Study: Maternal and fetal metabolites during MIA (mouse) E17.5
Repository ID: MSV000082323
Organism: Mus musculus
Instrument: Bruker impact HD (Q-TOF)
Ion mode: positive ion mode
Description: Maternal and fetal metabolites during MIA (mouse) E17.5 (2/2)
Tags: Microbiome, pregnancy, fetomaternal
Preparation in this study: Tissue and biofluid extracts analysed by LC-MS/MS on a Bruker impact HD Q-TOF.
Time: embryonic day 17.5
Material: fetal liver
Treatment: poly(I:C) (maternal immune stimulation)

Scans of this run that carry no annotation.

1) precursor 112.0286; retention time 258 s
83.9812, 8 / 93.0208, 44 / 99.0187, 20 / 103.0227, 15 / 106.0147, 18 /
112.0288, 100

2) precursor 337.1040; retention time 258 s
99.0068, 5 / 121.1040, 9 / 137.1028, 9 / 158.0339, 8 / 161.9564, 8 /
164.0180, 8 / 167.0817, 6 / 169.0808, 8 / 179.0538, 6 / 203.0434, 6 /
216.0605, 7 / 221.1043, 9 / 226.9447, 6 / 227.0812, 8 / 237.0387, 7 /
237.0784, 10 / 252.0768, 6 / 253.1405, 7 / 254.0893, 9 / 256.0652, 6 /
263.0077, 6 / 265.9572, 9 / 270.9589, 8 / 271.0783, 6 / 278.0597, 9 /
282.0861, 10 / 303.1247, 7 / 337.1055, 100

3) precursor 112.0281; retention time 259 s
84.0153, 8 / 88.0227, 9 / 93.0207, 26 / 97.0108, 8 / 97.0291, 7 /
99.0214, 43 / 106.0170, 7 / 110.0164, 9 / 112.0280, 100

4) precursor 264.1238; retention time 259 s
86.0049, 13 / 100.0678, 10 / 113.0597, 21 / 121.0851, 8 / 123.0423, 20 /
134.9905, 6 / 136.0612, 11 / 143.0124, 11 / 145.0634, 10 / 147.0432, 10 /
160.0843, 12 / 167.0662, 10 / 172.0823, 13 / 172.9520, 13 / 176.1078, 7 /
182.0275, 13 / 201.0174, 10 / 203.0418, 7 / 207.0254, 11 / 218.1166, 13 /
223.1201, 10 / 224.1203, 10 / 228.0915, 11 / 232.0782, 10 / 236.9886, 10 /
242.8826, 8 / 259.0495, 8 / 264.1210, 100

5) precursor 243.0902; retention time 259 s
145.0549, 4 / 145.0786, 7 / 148.0442, 4 / 170.0755, 10 / 172.0911, 22 /
173.0969, 6 / 174.1075, 4 / 182.0774, 3 / 198.0669, 16 / 199.0713, 5 /
200.0849, 8 / 216.0509, 3 / 216.0772, 5 / 217.0829, 10 / 224.0739, 3 /
231.0279, 5 / 243.0891, 100

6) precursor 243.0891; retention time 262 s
127.0353, 10 / 130.0670, 5 / 131.0358, 11 / 131.0888, 9 / 135.0422, 7 /
167.0254, 9 / 167.9947, 9 / 172.0898, 43 / 189.0477, 8 / 195.9985, 9 /
202.0188, 10 / 216.0567, 10 / 216.0787, 11 / 243.0916, 100

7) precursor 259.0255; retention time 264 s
111.0801, 22 / 131.0048, 65 / 141.0738, 16 / 144.0114, 25 / 158.0996, 100 /
158.1180, 59 / 166.9772, 17 / 167.0235, 88 / 167.0705, 19 / 170.1035, 15 /
184.9903, 55 / 188.0345, 14 / 203.0027, 12 / 212.0365, 17 / 216.1028, 20 /
216.1229, 17 / 217.0823, 24 / 220.9740, 16 / 223.0198, 21 / 223.0453, 74 /
233.0751, 20 / 236.9531, 16 / 239.9760, 17 / 244.0704, 12 / 244.1031, 22 /
255.1677, 17 / 259.0267, 62

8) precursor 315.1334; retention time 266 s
86.0059, 6 / 112.0529, 7 / 115.0738, 5 / 149.0589, 15 / 150.0605, 6 /
161.9480, 5 / 170.0309, 5 / 188.9605, 6 / 191.0471, 7 / 193.0294, 8 /
195.0873, 6 / 205.0670, 7 / 205.0929, 5 / 209.8846, 6 / 222.0147, 7 /
224.0573, 6 / 225.0283, 5 / 225.1053, 5 / 229.0411, 10 / 239.0005, 6 /
239.0421, 20 / 252.1028, 5 / 258.9034, 5 / 264.9603, 5 / 294.0609, 6 /
312.9240, 5 / 313.1626, 100 / 315.1311, 32

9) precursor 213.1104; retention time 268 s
139.0398, 11 / 143.9919, 11 / 148.0392, 9 / 150.0727, 9 / 153.0534, 4 /
162.0104, 5 / 167.0241, 11 / 191.0710, 9 / 208.0073, 9 / 213.1100, 100

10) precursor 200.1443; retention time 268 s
75.0101, 14 / 114.9765, 10 / 130.0164, 11 / 147.0747, 13 / 155.1280, 15 /
158.9613, 9 / 170.0964, 8 / 171.0965, 8 / 176.9719, 17 / 179.0114, 9 /
181.0297, 6 / 183.1512, 5 / 185.0338, 5 / 200.1403, 100

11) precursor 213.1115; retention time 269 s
84.9565, 7 / 102.9717, 10 / 119.0485, 6 / 135.0911, 7 / 143.9997, 17 /
149.9307, 9 / 164.0703, 6 / 167.0195, 6 / 167.0484, 11 / 176.9744, 6 /
190.9633, 8 / 191.0496, 3 / 195.1205, 6 / 213.1079, 100

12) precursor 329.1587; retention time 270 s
93.0705, 8 / 101.0063, 5 / 112.9890, 8 / 129.0710, 9 / 135.9602, 7 /
139.0081, 6 / 146.9957, 5 / 149.0079, 11 / 161.0816, 6 / 167.0203, 11 /
175.1449, 5 / 195.9940, 6 / 202.0199, 7 / 212.0454, 8 / 214.0155, 7 /
231.0128, 6 / 239.0572, 10 / 245.1609, 8 / 255.0336, 6 / 282.1237, 7 /
306.6685, 9 / 308.9721, 6 / 309.1464, 6 / 312.0365, 6 / 314.9219, 9 /
320.0163, 7 / 327.1508, 8 / 329.1570, 100

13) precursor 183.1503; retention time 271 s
82.0664, 4 / 97.9693, 4 / 112.0169, 7 / 141.9613, 12 / 144.0028, 6 /
145.0662, 5 / 148.9755, 4 / 156.0907, 4 / 156.1397, 91 / 159.9660, 19 /
160.0593, 4 / 183.1510, 100

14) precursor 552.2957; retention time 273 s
84.0781, 10 / 129.0986, 7 / 132.0815, 15 / 143.1195, 7 / 144.0851, 16 /
159.0920, 100 / 160.0940, 21 / 164.1151, 11 / 166.0631, 12 / 187.0839, 18 /
220.1111, 20 / 237.1346, 24 / 245.0926, 21 / 246.0935, 11 / 262.1208, 21 /
263.1221, 8 / 350.2200, 15 / 357.9554, 10 / 482.7599, 10 / 517.6177, 7 /
519.2192, 8 / 519.2634, 7 / 526.9437, 25 / 527.2794, 22 / 527.6115, 9 /
528.7360, 7 / 546.3030, 7 / 550.4886, 10

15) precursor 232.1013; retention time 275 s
83.0861, 8 / 98.9944, 7 / 110.9734, 8 / 116.0739, 8 / 120.0792, 9 /
127.0749, 5 / 140.9563, 8 / 158.0789, 6 / 171.0082, 4 / 172.0156, 8 /
177.9949, 9 / 190.0925, 14 / 209.9758, 3 / 210.9817, 4 / 216.0776, 6 /
232.0997, 100

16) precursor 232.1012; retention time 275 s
138.0844, 18 / 142.0865, 13 / 144.0846, 8 / 144.9620, 13 / 146.0614, 10 /
169.9402, 10 / 170.1050, 8 / 175.0142, 8 / 177.0070, 10 / 178.0058, 13 /
179.0707, 11 / 185.0495, 9 / 185.1225, 9 / 186.1038, 11 / 187.0723, 13 /
190.0917, 14 / 192.0491, 10 / 193.0334, 8 / 207.9658, 15 / 214.9962, 7 /
215.1060, 13 / 232.0998, 100

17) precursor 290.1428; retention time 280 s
85.0261, 9 / 89.0614, 14 / 121.0614, 9 / 125.0422, 11 / 132.9784, 7 /
133.0131, 9 / 135.0803, 8 / 151.0550, 13 / 155.9996, 11 / 160.0044, 7 /
169.0675, 12 / 172.0470, 9 / 177.0295, 12 / 186.1467, 25 / 202.9965, 11 /
206.9205, 8 / 212.1120, 7 / 215.0652, 7 / 229.0857, 13 / 234.0684, 10 /
246.1097, 9 / 265.0747, 11 / 269.0830, 10 / 273.1165, 14 / 281.0409, 9 /
283.9545, 11 / 290.1468, 100

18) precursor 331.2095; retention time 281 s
84.0816, 5 / 99.0808, 6 / 109.1029, 14 / 127.1114, 9 / 131.0038, 4 /
131.0351, 4 / 149.0576, 20 / 184.9476, 5 / 189.0548, 5 / 212.0033, 4 /
214.1654, 4 / 230.1224, 6 / 237.1700, 9 / 241.0402, 4 / 258.0894, 8 /
263.0618, 5 / 286.0692, 6 / 287.0252, 5 / 292.0022, 4 / 295.0689, 7 /
296.2303, 5 / 301.0892, 6 / 314.1322, 6 / 315.1165, 5 / 320.0894, 5 /
329.1445, 8 / 329.1907, 26 / 331.2099, 100

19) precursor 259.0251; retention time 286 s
120.0847, 10 / 129.0892, 9 / 131.0004, 31 / 133.0578, 7 / 149.0152, 20 /
152.9802, 10 / 162.0216, 5 / 166.9754, 7 / 167.0130, 5 / 169.0805, 6 /
169.9782, 6 / 177.0557, 5 / 181.9772, 8 / 184.9920, 16 / 191.8682, 8 /
193.0040, 9 / 202.0092, 8 / 202.0959, 9 / 202.9954, 13 / 204.9976, 6 /
217.0526, 9 / 223.0491, 100 / 228.0094, 12 / 228.0925, 6 / 241.0621, 6 /
257.1489, 6 / 257.1815, 11 / 259.0254, 44

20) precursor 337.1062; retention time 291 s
88.0227, 6 / 122.0222, 4 / 131.0021, 7 / 147.0008, 6 / 149.0180, 3 /
150.0219, 6 / 150.0990, 5 / 151.0023, 4 / 181.0817, 6 / 184.0724, 7 /
187.0275, 9 / 203.9111, 7 / 221.1387, 3 / 244.8981, 4 / 247.0123, 5 /
247.0847, 3 / 249.0024, 7 / 274.0908, 6 / 283.0346, 7 / 288.9655, 5 /
292.1413, 4 / 319.1177, 5 / 335.0616, 5 / 335.1157, 3 / 335.2176, 8 /
337.1055, 100

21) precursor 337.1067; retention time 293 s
93.0710, 7 / 104.1103, 7 / 111.0769, 7 / 122.0743, 8 / 129.0670, 7 /
159.0227, 10 / 169.0064, 8 / 169.0976, 8 / 180.9648, 8 / 184.9866, 9 /
199.1450, 6 / 202.9376, 6 / 216.0855, 7 / 223.0733, 6 / 225.0444, 9 /
232.0180, 8 / 246.9865, 7 / 258.0157, 7 / 261.1863, 8 / 263.1169, 6 /
266.0113, 8 / 274.0497, 8 / 290.1106, 9 / 294.2014, 8 / 318.0596, 6 /
327.1769, 13 / 335.1909, 15 / 337.1034, 100

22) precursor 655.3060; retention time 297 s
120.0817, 27 / 177.1018, 31 / 205.0509, 10 / 205.0975, 32 / 224.1107, 12 /
240.7914, 11 / 261.0971, 14 / 262.1187, 99 / 281.1138, 22 / 321.8831, 11 /
347.2080, 34 / 348.2216, 20 / 375.2039, 25 / 448.0525, 15 / 475.7339, 13 /
477.2816, 11 / 518.6211, 11 / 522.2842, 11 / 562.4523, 15 / 570.2507, 11 /
580.3036, 11 / 593.5533, 14 / 614.7902, 12 / 648.8499, 11 / 649.5518, 14 /
652.2514, 11 / 653.3235, 18 / 655.3062, 100

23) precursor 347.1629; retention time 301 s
97.0125, 11 / 121.1004, 8 / 132.0151, 18 / 143.0273, 9 / 149.1317, 11 /
185.0027, 11 / 186.1491, 8 / 193.9520, 12 / 193.9886, 9 / 198.1555, 9 /
200.1600, 7 / 213.1113, 18 / 217.0491, 7 / 226.1761, 16 / 226.9957, 11 /
236.0138, 7 / 240.0992, 8 / 244.1372, 17 / 256.0147, 9 / 263.0337, 8 /
266.0706, 8 / 289.0740, 9 / 290.0417, 7 / 291.0624, 12 / 298.1147, 15 /
298.1380, 11 / 331.2117, 8 / 347.1641, 100

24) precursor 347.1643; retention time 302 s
86.0064, 15 / 89.0614, 12 / 110.0680, 9 / 135.0779, 19 / 148.0490, 12 /
159.0151, 13 / 180.1390, 9 / 196.0818, 10 / 199.1298, 11 / 234.0893, 10 /
240.9787, 10 / 244.1491, 26 / 245.1215, 9 / 250.0969, 9 / 252.1546, 10 /
253.1223, 11 / 269.1198, 13 / 270.1480, 12 / 276.0048, 12 / 287.1346, 12 /
297.0425, 13 / 301.1540, 9 / 304.9373, 10 / 305.0750, 14 / 324.1492, 12 /
336.0912, 9 / 345.0818, 9 / 347.1635, 100

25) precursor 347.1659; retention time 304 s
87.9984, 6 / 93.0699, 20 / 113.0947, 10 / 132.0109, 7 / 143.0252, 10 /
148.0463, 8 / 148.1092, 11 / 160.0832, 10 / 195.1445, 9 / 199.0762, 11 /
199.9851, 7 / 212.1143, 8 / 216.1024, 10 / 218.0205, 8 / 227.1011, 7 /
231.1028, 9 / 244.1333, 19 / 254.9223, 9 / 280.0870, 8 / 285.9918, 10 /
287.1448, 6 / 289.1175, 8 / 325.9822, 7 / 331.0977, 5 / 334.1395, 8 /
345.0400, 7 / 345.1501, 16 / 347.1643, 100

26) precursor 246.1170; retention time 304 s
76.0206, 31 / 77.0177, 25 / 78.0149, 21 / 86.0554, 23 / 111.0272, 27 /
125.0842, 16 / 126.0340, 29 / 127.0338, 17 / 129.0777, 16 / 131.0696, 17 /
142.1264, 88 / 143.1236, 19 / 154.1251, 52 / 159.0324, 25 / 161.0938, 24 /
162.0257, 19 / 165.0044, 21 / 172.1036, 19 / 173.0261, 39 / 182.0991, 28 /
183.0801, 36 / 200.1110, 20 / 203.0372, 24 / 218.1199, 32 / 228.0835, 17 /
228.1084, 100 / 229.0921, 18 / 229.1181, 47

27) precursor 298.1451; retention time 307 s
81.0322, 24 / 140.1410, 27 / 151.1091, 62 / 153.1317, 31 / 157.1002, 26 /
163.9678, 33 / 164.0449, 27 / 165.0549, 21 / 175.0348, 27 / 181.9804, 100 /
185.1367, 21 / 186.1105, 24 / 195.1029, 24 / 199.9910, 45 / 204.9730, 26 /
209.0788, 26 / 222.9940, 22 / 226.1857, 36 / 241.0369, 28 / 250.9438, 24 /
254.1243, 30 / 263.7287, 37 / 267.1006, 28 / 278.1319, 68 / 279.2343, 35 /
286.8258, 29 / 287.1349, 39 / 296.1422, 62

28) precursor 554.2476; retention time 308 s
102.0494, 2 / 126.0248, 2 / 175.1494, 2 / 285.0593, 2 / 300.2802, 3 /
300.7856, 4 / 369.0795, 2 / 438.1637, 2 / 472.2678, 2 / 480.2526, 2 /
482.5645, 2 / 498.2845, 2 / 500.2198, 10 / 501.2192, 3 / 502.2633, 3 /
508.2499, 2 / 518.2291, 6 / 519.2317, 2 / 520.2211, 2 / 527.0891, 2 /
536.2346, 41 / 537.2387, 11 / 538.2551, 3 / 554.2462, 100

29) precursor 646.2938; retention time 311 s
84.0821, 6 / 86.0954, 11 / 129.1025, 8 / 186.0971, 4 / 187.1292, 5 /
500.2162, 11 / 501.1625, 6 / 518.2254, 13 / 519.2243, 7 / 536.2400, 28 /
537.2350, 5 / 552.2300, 10 / 553.2449, 8 / 553.7683, 6 / 554.1584, 8 /
554.2462, 100 / 554.7525, 18 / 555.2553, 20 / 555.7600, 5 / 556.2444, 5 /
570.2484, 5 / 571.2512, 6 / 572.2608, 30 / 573.2680, 8 / 642.8514, 5 /
644.0042, 6 / 644.2775, 6 / 646.2957, 12

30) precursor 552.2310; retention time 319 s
169.0173, 2 / 222.9783, 3 / 271.1394, 3 / 296.0984, 3 / 307.8937, 3 /
332.9773, 3 / 337.6595, 3 / 371.1198, 3 / 372.8055, 2 / 435.1087, 4 /
441.1903, 3 / 489.2143, 3 / 489.8756, 3 / 499.2258, 6 / 500.2354, 5 /
501.6116, 2 / 506.2148, 3 / 506.6167, 3 / 508.1157, 3 / 511.1483, 2 /
515.2505, 4 / 516.2150, 6 / 524.2484, 4 / 526.9772, 2 / 534.1361, 4 /
534.2224, 8 / 535.2214, 4 / 552.2328, 100

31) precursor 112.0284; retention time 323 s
84.0146, 21 / 88.9534, 5 / 90.0156, 9 / 91.0268, 7 / 93.0209, 47 /
99.0196, 10 / 108.0111, 10 / 112.0285, 100

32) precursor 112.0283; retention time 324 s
84.0158, 6 / 88.0253, 9 / 90.0136, 8 / 93.0208, 25 / 99.0177, 13 /
102.0239, 6 / 112.0276, 100

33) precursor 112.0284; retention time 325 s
75.0106, 10 / 84.0094, 10 / 90.0434, 12 / 93.0209, 33 / 99.0206, 12 /
100.0167, 5 / 102.0231, 10 / 103.0240, 13 / 106.0260, 9 / 112.0285, 100

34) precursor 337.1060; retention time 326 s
110.9754, 5 / 123.0372, 4 / 125.1313, 5 / 153.0681, 3 / 164.1097, 6 /
176.9605, 6 / 200.0548, 4 / 202.0685, 4 / 202.1173, 3 / 211.0929, 7 /
214.9258, 3 / 219.0724, 4 / 226.9777, 4 / 228.9777, 3 / 234.9372, 4 /
249.0232, 5 / 262.0719, 3 / 262.9105, 5 / 263.0044, 9 / 275.1963, 3 /
277.9700, 4 / 296.9242, 9 / 300.2152, 4 / 304.1897, 5 / 328.0930, 4 /
335.1476, 4 / 335.2016, 8 / 337.1039, 100

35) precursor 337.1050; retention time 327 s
130.9995, 13 / 149.0081, 5 / 162.0217, 6 / 172.1226, 6 / 181.0166, 4 /
189.0237, 4 / 195.1402, 6 / 203.0158, 5 / 217.0093, 6 / 226.0570, 5 /
232.9953, 6 / 233.0327, 6 / 237.0686, 5 / 244.9974, 6 / 247.0691, 6 /
247.1189, 6 / 254.0108, 5 / 263.0074, 8 / 264.0144, 5 / 277.1142, 4 /
278.0611, 6 / 290.1201, 5 / 299.1138, 10 / 299.1675, 4 / 318.1283, 6 /
321.1845, 5 / 325.0307, 6 / 337.1060, 100

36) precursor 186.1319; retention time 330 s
75.0249, 6 / 77.0037, 8 / 81.0007, 4 / 81.0337, 4 / 116.0551, 5 /
122.0716, 5 / 127.0903, 4 / 128.0558, 4 / 137.0566, 5 / 143.9950, 5 /
144.1482, 4 / 145.1073, 15 / 146.1116, 6 / 149.0162, 8 / 162.0638, 5 /
163.1154, 100 / 164.0906, 4 / 164.1168, 14 / 166.9784, 5 / 172.9483, 4 /
176.0390, 5 / 181.1252, 27 / 186.1322, 74

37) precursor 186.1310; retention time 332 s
103.0567, 6 / 113.0161, 5 / 117.9851, 7 / 121.0715, 4 / 131.0867, 8 /
138.9722, 7 / 145.1059, 23 / 145.9573, 9 / 146.1079, 15 / 149.0091, 6 /
161.9637, 7 / 163.1144, 100 / 163.9393, 8 / 164.0614, 6 / 164.1138, 19 /
168.0897, 12 / 169.9896, 5 / 174.0299, 9 / 181.1255, 57 / 186.1311, 85

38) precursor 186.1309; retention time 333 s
76.0204, 4 / 83.0855, 5 / 99.0620, 5 / 105.0117, 4 / 121.0670, 4 /
127.0913, 9 / 127.1086, 5 / 129.0897, 5 / 129.9382, 6 / 145.1069, 9 /
148.9858, 4 / 151.9641, 5 / 154.9461, 4 / 156.0682, 6 / 158.9910, 4 /
162.9996, 5 / 163.1150, 90 / 164.0572, 4 / 164.0904, 4 / 164.1188, 12 /
164.9870, 5 / 175.0249, 5 / 180.0150, 5 / 181.0896, 4 / 181.1264, 39 /
181.9485, 5 / 182.1256, 11 / 186.1314, 100

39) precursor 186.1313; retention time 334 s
75.0255, 6 / 77.0072, 9 / 79.0212, 5 / 80.0190, 6 / 93.0359, 5 /
102.0395, 4 / 102.9710, 7 / 105.9338, 5 / 113.0356, 6 / 114.0547, 6 /
119.9756, 4 / 120.9583, 6 / 125.9869, 5 / 127.0929, 9 / 133.1002, 6 /
137.9875, 6 / 140.0264, 5 / 145.1000, 14 / 146.9930, 7 / 155.0547, 7 /
162.0109, 7 / 163.0905, 15 / 163.1154, 100 / 164.1171, 7 / 181.1255, 76 /
182.1291, 5 / 183.0712, 5 / 186.1326, 33

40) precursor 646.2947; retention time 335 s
500.2087, 9 / 536.2385, 11 / 554.2473, 100 / 555.2487, 34 / 556.2498, 7 /
572.2607, 12 / 646.2977, 6

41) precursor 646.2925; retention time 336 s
518.2323, 5 / 536.2387, 9 / 537.2396, 4 / 554.2460, 100 / 555.2541, 27 /
556.2458, 8 / 557.2560, 4 / 572.2634, 11 / 646.2943, 5

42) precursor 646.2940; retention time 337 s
500.2112, 5 / 518.2296, 9 / 536.2325, 8 / 554.2463, 100 / 555.2488, 28 /
556.2563, 7 / 572.2593, 14 / 573.2607, 4 / 646.2953, 5

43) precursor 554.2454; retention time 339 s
148.0085, 2 / 284.0363, 1 / 337.1044, 1 / 363.2155, 1 / 399.3134, 1 /
446.1648, 1 / 458.2421, 1 / 464.1821, 1 / 484.1752, 1 / 484.2440, 1 /
500.2133, 7 / 501.2222, 2 / 502.2040, 1 / 510.2343, 1 / 511.2449, 1 /
518.2270, 8 / 519.2349, 3 / 528.7681, 2 / 529.7351, 1 / 530.7659, 1 /
534.2119, 1 / 536.2422, 6 / 537.2418, 2 / 538.2825, 4 / 539.2886, 2 /
542.2971, 1 / 552.3427, 1 / 554.2469, 100

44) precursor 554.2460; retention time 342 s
184.0765, 2 / 210.9109, 3 / 212.0819, 3 / 223.9934, 3 / 225.9884, 3 /
252.1375, 2 / 282.0342, 2 / 304.8967, 3 / 307.1039, 3 / 318.8734, 2 /
344.3820, 2 / 355.2081, 3 / 395.2647, 3 / 440.0460, 2 / 446.1774, 4 /
488.7571, 2 / 496.8980, 2 / 500.2087, 8 / 514.2357, 3 / 518.2094, 5 /
518.2432, 5 / 519.2396, 4 / 536.2414, 12 / 537.2408, 4 / 538.2863, 2 /
552.2572, 2 / 552.3214, 5 / 554.2430, 100

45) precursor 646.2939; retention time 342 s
151.0119, 4 / 501.2120, 5 / 518.2340, 6 / 536.2350, 10 / 537.2430, 6 /
554.2457, 100 / 555.2522, 27 / 556.2585, 12 / 572.2607, 8

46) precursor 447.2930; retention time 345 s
99.0809, 2 / 132.0060, 3 / 158.1080, 3 / 172.1258, 2 / 200.9067, 2 /
221.1096, 3 / 226.1261, 2 / 231.1711, 2 / 246.0403, 3 / 257.1373, 4 /
261.0256, 2 / 273.1566, 2 / 344.0734, 2 / 355.0110, 2 / 356.0108, 3 /
361.1286, 3 / 363.0954, 3 / 371.8530, 2 / 387.0313, 4 / 389.2556, 2 /
391.0958, 2 / 400.1481, 2 / 408.0280, 3 / 413.0467, 2 / 430.2236, 2 /
444.6936, 3 / 445.2201, 11 / 447.2937, 100

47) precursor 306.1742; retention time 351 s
84.0753, 11 / 104.9982, 26 / 111.1173, 11 / 113.1346, 12 / 130.0340, 10 /
131.0746, 10 / 153.0070, 15 / 176.0144, 6 / 177.0219, 74 / 183.9236, 9 /
184.0296, 10 / 194.0466, 21 / 207.9966, 10 / 208.1396, 9 / 216.9571, 11 /
217.1248, 14 / 219.1187, 8 / 224.0393, 8 / 230.0865, 5 / 258.0142, 9 /
261.9958, 15 / 281.0123, 10 / 301.0950, 9 / 306.1740, 100

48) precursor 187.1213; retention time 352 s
84.9565, 7 / 111.0370, 8 / 134.0418, 6 / 140.1085, 6 / 141.0911, 6 /
144.9736, 6 / 149.0139, 7 / 155.1022, 7 / 163.1167, 17 / 165.0778, 9 /
167.0211, 4 / 175.0246, 6 / 181.9494, 6 / 185.0465, 6 / 187.1182, 100

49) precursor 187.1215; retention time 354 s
113.9658, 7 / 125.0956, 5 / 127.0962, 11 / 127.1690, 7 / 144.9899, 6 /
145.1036, 8 / 155.0639, 9 / 156.0844, 9 / 163.0919, 6 / 163.1152, 31 /
165.0719, 12 / 173.1109, 9 / 177.0242, 9 / 178.0247, 12 / 182.9570, 7 /
187.1198, 100

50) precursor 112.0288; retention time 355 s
84.0146, 11 / 88.0250, 4 / 92.0168, 5 / 93.0200, 19 / 97.0253, 13 /
99.0209, 12 / 100.0364, 6 / 107.0206, 6 / 109.0255, 4 / 110.0180, 5 /
112.0281, 100

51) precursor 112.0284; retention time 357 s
92.9556, 6 / 92.9990, 7 / 93.0196, 21 / 97.0101, 9 / 99.0189, 10 /
100.0116, 8 / 107.0143, 9 / 112.0287, 100
